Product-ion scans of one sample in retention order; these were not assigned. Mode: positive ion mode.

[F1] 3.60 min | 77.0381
49.0048:7 49.1165:5 51.0222:100 65.0003:11 66.0102:7 73.0061:9 74.0150:6 77.0379:42

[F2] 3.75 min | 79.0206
46.9941:33 47.9972:7 48.9733:10 49.0063:11 50.0144:22 51.0231:28 53.0384:5 61.0086:6 62.9899:10 63.9975:100 65.0012:7 65.9913:18 67.0041:5 77.0398:10

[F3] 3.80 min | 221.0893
60.0435:100 61.0476:5 65.9640:9 70.0644:8 71.0719:7 83.0655:6 84.0797:5 86.0956:60 91.0448:5 107.0488:5 110.0730:11 116.9267:5 132.1002:8 143.0767:5

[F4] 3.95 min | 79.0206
46.9941:20 48.9738:7 60.9734:5 61.0097:11 63.9971:100 79.0207:35

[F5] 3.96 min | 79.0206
46.9943:4 48.9733:9 61.0100:13 62.0174:8 63.9975:100 79.0204:64

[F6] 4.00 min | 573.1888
136.0613:27 148.0603:5 298.0890:100 299.0933:12 348.0696:6

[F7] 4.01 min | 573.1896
97.0282:6 136.0619:30 226.0673:5 298.0895:100 299.0948:17

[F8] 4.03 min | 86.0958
56.9648:43 57.0560:100 69.0689:27 71.0717:51 72.9375:40 72.9722:46 86.0981:58

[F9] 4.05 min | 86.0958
57.0515:84 69.0334:100 69.0687:45 86.0949:66

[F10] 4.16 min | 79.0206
46.9935:12 48.9732:9 61.0094:14 62.9891:8 63.9972:100 79.0204:53

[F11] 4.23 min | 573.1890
69.0326:5 119.0347:5 136.0612:26 208.0597:4 298.0894:100 299.0952:16 300.0933:4

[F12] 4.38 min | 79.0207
46.9933:7 61.0097:15 62.0187:6 62.9886:7 63.9973:100 79.0203:30

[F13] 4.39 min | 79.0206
46.9940:7 48.9732:6 61.0106:10 62.0188:9 62.9893:4 63.9970:100 79.0207:55

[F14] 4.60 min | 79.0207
46.9943:4 61.0106:15 62.0183:7 63.9972:100 79.0204:65

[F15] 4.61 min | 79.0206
46.9944:19 48.9738:6 62.0177:7 62.9889:10 63.9973:100 79.0205:21

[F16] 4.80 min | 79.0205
46.9940:5 48.9745:6 50.0148:5 61.0101:22 62.0179:5 62.9896:6 63.9973:100 79.0211:41

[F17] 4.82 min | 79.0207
61.0099:11 62.0175:6 62.9896:5 63.9970:100 79.0206:41

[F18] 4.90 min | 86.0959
64.9532:41 69.0690:100 86.0919:80

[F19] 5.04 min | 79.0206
46.9948:19 48.9734:11 61.0098:11 62.9893:4 63.9973:100 79.0205:31

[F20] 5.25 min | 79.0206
46.9938:9 48.9738:5 61.0095:11 62.9893:5 63.9971:100 79.0206:20

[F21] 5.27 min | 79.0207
46.9942:5 48.9726:8 61.0103:17 62.0176:12 62.9891:9 63.9973:100 79.0206:38

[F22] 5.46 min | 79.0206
46.9935:7 48.9733:14 61.0105:9 62.0179:9 62.9888:12 63.9970:100 79.0211:56

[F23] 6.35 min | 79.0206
46.9934:13 48.9731:6 61.0106:8 62.0165:9 62.9882:4 63.9970:100 79.0205:39

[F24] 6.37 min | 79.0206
46.9943:11 48.9740:9 61.0096:7 62.0183:5 62.9898:6 63.9972:100 79.0204:23

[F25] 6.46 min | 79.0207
46.9942:11 48.9734:12 60.4800:5 61.0099:9 62.0182:8 62.9897:9 63.9971:100 79.0203:45

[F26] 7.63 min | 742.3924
70.0643:98 72.0798:22 86.0956:26 102.0547:14 127.0863:44 155.0813:73 156.0846:9 284.1242:25 383.1917:17 397.2072:11 496.2756:22 595.3459:12 643.3261:19 742.3922:100

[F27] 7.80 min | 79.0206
46.9940:6 48.9730:8 61.0103:12 62.9901:14 63.9969:100 79.0203:30

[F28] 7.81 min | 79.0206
46.9944:13 48.9728:6 61.0096:6 63.9974:100 79.0206:41

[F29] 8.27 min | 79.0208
46.9945:14 48.9730:7 61.0094:10 62.0180:12 62.9892:19 63.9968:100 79.0204:37

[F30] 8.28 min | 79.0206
46.9942:10 61.0100:14 62.0177:6 62.9893:13 63.9970:100 79.0207:40

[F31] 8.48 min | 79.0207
61.0095:11 62.9893:7 63.9969:100 79.0206:31

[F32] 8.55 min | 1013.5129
70.0638:11 209.0519:4 306.1055:43 307.1088:4 373.1838:12 419.1901:25 420.1898:4 518.2577:100 519.2610:23

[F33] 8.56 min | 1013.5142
70.0643:7 306.1058:37 307.1078:6 373.1841:9 419.1899:15 420.1925:5 518.2579:100 519.2614:30

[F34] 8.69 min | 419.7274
70.0644:100 120.0814:4 155.0817:11 183.1495:11 217.1335:4 230.1146:9 245.1278:4

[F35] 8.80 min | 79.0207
45.9851:10 46.9940:9 48.9732:10 61.0097:9 62.0167:8 62.9899:5 63.9970:100 79.0207:27

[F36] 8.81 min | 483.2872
70.0643:100 71.0673:5 72.0797:5 74.0585:10 84.0429:9 86.0956:21 98.0596:14 169.1318:5 183.1488:21 199.1065:5 215.1386:55

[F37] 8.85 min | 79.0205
46.9940:14 48.9731:5 61.0097:13 63.9972:100 79.0205:26

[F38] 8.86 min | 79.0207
46.9941:20 48.9733:16 61.0119:4 62.9896:19 63.9968:100 79.0206:61

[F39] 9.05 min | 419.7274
70.0645:100 71.0676:4 86.0959:5 120.0809:4 155.0819:12 183.1497:7 213.0862:5 217.1339:6 230.1142:13 245.1279:5 252.1333:4 337.2231:4

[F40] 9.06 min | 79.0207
46.9938:15 61.0102:12 62.0167:6 62.9887:10 63.9975:100 79.0210:28

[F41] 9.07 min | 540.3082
70.0644:100 74.0588:12 86.0959:28 126.0545:5 155.1171:6 183.1490:9 200.1384:34 201.1241:8 211.1444:5 215.1387:59 216.1408:6 228.1338:6 308.1960:6 537.3036:5

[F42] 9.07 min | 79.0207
46.9938:13 61.0097:13 62.0176:8 62.9895:7 63.9972:100 79.0206:45

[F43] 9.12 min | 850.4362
70.0645:20 132.0806:100 133.0839:6 167.0814:6 201.1388:21 229.1329:10 230.1129:7 257.1288:17 440.2489:5 621.3374:15 622.3427:5 850.4341:29

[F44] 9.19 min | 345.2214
70.0644:100 71.0681:4 83.0601:5 86.0957:14 110.0714:67 138.0659:4 178.1336:10 223.1556:23 229.1550:5 251.1508:11

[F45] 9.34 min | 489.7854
69.0700:5 70.0643:100 71.0682:5 86.0958:24 115.0864:6 173.1279:31 198.1240:5 226.1193:14 229.1543:27 326.2085:16 340.1616:11 453.2442:10

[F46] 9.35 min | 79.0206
46.9943:11 48.9735:16 61.0101:7 62.0182:7 62.9889:8 63.9972:100 79.0206:44

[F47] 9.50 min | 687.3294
70.0645:31 86.0957:5 157.0968:5 167.0814:8 212.1029:10 217.0822:14 229.1546:100 230.1574:10 288.1194:9 440.2508:8 535.2640:5 678.8173:10 679.3178:7 687.3281:6

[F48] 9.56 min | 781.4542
70.0644:100 72.0797:8 86.0967:18 98.0619:12 120.0818:28 126.0539:5 213.1220:6 217.1326:13 229.1572:6 230.1139:6 244.1280:5 583.3222:7 682.3838:5 781.4500:5

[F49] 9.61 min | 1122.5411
70.0643:18 359.2058:42 501.2457:42 502.2609:13 527.2932:16 528.2937:11 598.2975:14 603.3244:27 655.3168:47 743.3788:10 865.4475:43 866.4494:14 1033.5348:12 1122.5417:100

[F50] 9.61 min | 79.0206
46.9940:12 48.9735:8 61.0107:8 62.9888:12 63.9969:100 79.0206:39

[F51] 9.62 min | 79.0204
46.9934:21 48.9729:5 61.0100:26 62.0189:4 62.9886:7 63.9972:100 79.0210:8

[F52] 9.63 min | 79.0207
61.0091:14 62.0180:10 63.9970:100 79.0216:36

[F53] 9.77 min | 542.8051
70.0644:100 72.0799:16 74.0592:17 84.0446:5 86.0956:11 119.0822:9 169.1333:9 171.1117:5 197.1275:11 229.1547:5 230.1143:5 263.1390:19 360.1915:32 361.1953:12

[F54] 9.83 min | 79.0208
46.9942:5 48.9754:5 62.9893:11 63.9969:100 79.0200:39

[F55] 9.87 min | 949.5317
70.0643:16 72.0792:11 116.0727:6 169.1314:6 197.1282:12 213.1231:100 214.1299:9 244.1285:13 340.1624:11 453.2464:12 653.3587:10 654.3631:8 842.9775:8 843.4751:8

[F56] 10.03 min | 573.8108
70.0643:43 72.0800:31 120.0808:5 171.1498:23 199.1440:14 426.2178:9 474.7435:100 475.2453:43 475.7469:16

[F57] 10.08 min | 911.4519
70.0646:12 195.0742:13 292.1264:18 347.1337:5 354.1768:4 361.2186:4 405.2115:6 465.1733:4 493.2030:4 501.2479:13 502.2491:5 534.2320:4 536.2534:4 911.4512:100

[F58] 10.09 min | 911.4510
70.0646:11 195.0750:8 257.1279:4 290.1118:6 292.1273:10 361.2216:4 439.1951:6 501.2454:13 502.2475:6 534.2327:7 536.2478:7 655.3185:4 798.3738:4 911.4501:100

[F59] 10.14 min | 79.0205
46.9935:61 47.3401:6 48.9729:22 54.4954:11 59.9657:8 60.9744:15 62.9895:19 63.9970:100 65.9654:5 68.5003:12 79.0199:14

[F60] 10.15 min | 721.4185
70.0644:100 84.0431:5 86.0989:6 120.0812:5 150.0910:11 183.1491:12 211.1431:9 229.1543:72 230.1571:7 320.1605:21 380.1912:6 405.2462:5 439.2939:12 465.2819:5

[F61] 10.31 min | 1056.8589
101.0699:19 138.0558:21 204.0869:22 226.1149:22 245.1124:100 246.1132:20 274.0936:44 455.2689:25 653.3535:28 657.2323:29 827.4163:23 905.8168:28 911.4938:21 959.8340:41

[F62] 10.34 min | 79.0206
61.0100:16 62.0169:7 62.9888:5 63.9973:100 79.0207:59

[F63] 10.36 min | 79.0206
46.9942:6 48.9728:5 61.0105:15 62.0180:7 62.9898:7 63.9974:100 79.0207:45

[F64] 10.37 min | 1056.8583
70.0642:24 136.0773:21 144.0668:33 186.0756:20 204.0848:24 226.1199:21 245.1126:100 274.0916:61 340.1621:31 583.3253:28 906.8218:19 959.8232:19 960.1620:22 1002.5146:23

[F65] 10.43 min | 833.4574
72.0787:38 86.0965:37 197.1304:30 215.1396:36 217.1185:22 229.1539:32 245.1125:100 326.2075:37 344.1794:23 426.2355:22 827.4135:32 827.4429:32 828.4232:33 833.4528:22

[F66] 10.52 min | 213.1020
109.0667:6 109.0992:14 127.0796:12 140.0512:13 143.0659:14 144.0828:24 155.0566:14 167.0600:10 168.0425:5 169.0753:89 170.0853:46 198.0768:28 199.0844:19 213.1040:100

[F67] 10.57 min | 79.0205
46.9942:8 48.9739:8 61.0101:16 62.0175:5 62.9892:8 63.9969:100 65.4775:5 67.9918:4 79.0205:61

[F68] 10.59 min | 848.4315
70.0635:41 104.0509:13 119.0815:17 211.1432:12 326.2079:15 422.2345:12 655.8411:12 683.3577:15 735.4089:12 749.8810:22 754.3837:20 801.5667:12 826.4169:22 848.4358:100

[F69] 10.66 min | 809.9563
70.0643:51 72.0814:17 86.0973:13 195.1138:11 200.1387:19 215.1381:12 263.1392:79 308.1960:16 360.1918:100 361.1937:16 362.1989:9 409.2439:15 620.3375:11 638.3489:10

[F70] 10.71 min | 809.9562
70.0646:33 72.0799:7 126.0544:5 195.1122:5 197.1302:5 200.1400:15 263.1393:38 360.1923:100 361.1958:18 459.2597:6 565.8362:5 638.3470:6 678.8914:5 679.3976:5

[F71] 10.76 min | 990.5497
70.0641:18 198.0506:8 226.1201:13 230.1149:10 235.1056:9 248.1356:17 336.1673:14 347.2051:44 446.2731:49 481.2406:7 580.3127:7 629.3572:10 640.3802:7 990.5510:100

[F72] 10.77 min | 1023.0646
169.1345:7 226.1172:10 263.1389:39 340.1622:10 360.1922:100 361.1947:23 453.2505:6 638.3499:8 653.3582:31 654.3604:12 834.4658:9 933.5228:8 1013.5572:8 1023.0641:52

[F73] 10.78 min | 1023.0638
167.1184:7 226.1195:7 263.1400:35 264.1438:6 340.1612:20 360.1923:100 361.1948:28 453.2466:10 537.3018:7 639.3540:5 653.3605:34 654.3648:20 842.9792:7 1023.0651:73

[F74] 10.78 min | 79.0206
45.9863:4 46.9941:10 48.9727:15 61.0098:6 62.0184:7 62.9884:12 63.9971:100 79.0207:39

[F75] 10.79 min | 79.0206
46.9937:28 48.9736:9 61.0104:4 62.9896:11 63.9972:100 65.9934:10 79.0207:14

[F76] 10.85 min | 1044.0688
70.0642:17 200.1388:16 245.1133:100 427.2721:9 455.2661:13 583.3231:23 584.3283:11 620.3425:10 638.3495:9 827.4207:50 828.4235:26 933.5261:9 1032.5940:9 1044.0687:61

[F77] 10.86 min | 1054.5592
70.0647:11 245.1137:26 246.1153:5 355.1599:5 583.3215:7 827.4205:6 828.4261:5 940.9999:5 941.5019:6 942.0007:7 1044.0692:12 1044.5750:18 1045.0710:14 1054.5590:100

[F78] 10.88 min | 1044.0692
70.0650:6 200.1396:8 245.1134:100 246.1167:9 342.1818:9 455.2646:7 583.3224:18 584.3256:8 638.3491:10 827.4193:28 828.4241:15 922.5215:5 1032.5962:7 1044.0688:98

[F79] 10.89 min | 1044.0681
70.0650:10 200.1400:7 245.1135:100 246.1158:10 342.1796:8 455.2675:7 583.3232:17 584.3276:9 638.3475:12 827.4203:34 828.4252:14 922.0215:6 933.5264:8 1044.0685:89

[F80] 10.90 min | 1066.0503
72.0805:3 169.1359:5 229.1174:4 245.1138:5 259.1479:4 457.2418:4 583.3268:4 652.2985:3 951.9862:6 1001.0252:4 1018.7568:4 1044.0333:7 1057.5415:4 1066.0513:100

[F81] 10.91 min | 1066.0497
245.1113:8 363.1732:6 597.2829:5 731.8777:5 929.5040:6 938.1479:6 951.9890:6 952.4897:11 1001.0280:10 1043.5306:7 1044.0385:6 1044.5223:8 1064.5443:9 1066.0504:100

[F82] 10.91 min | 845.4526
70.0644:61 86.0956:44 120.0814:34 169.1347:19 197.1268:21 209.0923:16 226.1180:29 245.1135:100 314.1866:19 622.3364:21 653.3581:38 654.3615:18 778.4094:17 818.9456:18

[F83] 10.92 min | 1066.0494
71.0692:5 211.1426:5 230.1571:5 245.1135:7 340.1896:5 358.2120:4 614.7516:5 704.7528:5 752.7938:5 858.3948:5 878.9725:6 964.0039:4 1043.5443:8 1066.0505:100

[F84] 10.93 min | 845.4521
70.0645:29 86.0946:10 101.0712:10 115.0853:11 173.1291:14 226.1200:11 245.1134:100 246.1174:16 340.1599:14 622.3401:10 653.3558:18 827.4169:9 843.4797:10 845.4534:10

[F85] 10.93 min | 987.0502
70.0645:29 86.0974:8 120.0803:10 245.1122:100 246.1153:12 342.1823:12 355.1613:9 583.3217:13 733.4084:6 827.4158:24 828.4194:12 864.9995:10 865.4979:6 987.0486:41

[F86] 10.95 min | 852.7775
70.0640:69 84.0429:31 136.0771:26 245.1130:35 656.8463:23 784.4115:35 784.7423:36 785.7411:43 786.0789:34 786.4133:28 786.7529:23 845.4484:28 851.1067:28 852.7807:100

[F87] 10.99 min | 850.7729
70.0645:39 86.0947:30 169.1322:35 197.1302:29 245.1125:100 749.9188:26 783.7347:43 784.0738:48 784.4101:37 784.7437:27 785.7440:27 786.4196:26 848.9814:31 850.7707:42

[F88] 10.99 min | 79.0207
46.9943:54 47.9669:11 47.9828:7 48.9719:8 59.9677:11 61.0103:16 62.9893:38 63.9969:100 65.9934:9 79.0198:8

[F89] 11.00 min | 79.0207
46.9936:5 61.0097:17 62.0172:7 62.9896:7 63.9972:100 79.0206:51

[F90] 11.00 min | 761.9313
70.0645:60 72.0794:20 84.0429:28 136.0754:16 169.1318:16 183.1496:35 213.1567:19 217.1333:16 226.1186:28 229.1560:25 244.1304:100 245.1291:27 263.1387:19 761.9265:24

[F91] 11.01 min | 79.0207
46.9934:8 48.9744:7 61.0105:8 62.0193:14 62.9888:7 63.9970:100 79.0204:22

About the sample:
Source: Pseudomonas aeruginosa
Acquired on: timsTOF Pro
Run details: strain: isolate ZG8510487; method: reversed-phase C18 LC-MS, ESI positive, timsTOF Pro; time: grown to OD600 about 2; medium: LB medium; extract: methanol; material: bacterial cell pellet
Dataset: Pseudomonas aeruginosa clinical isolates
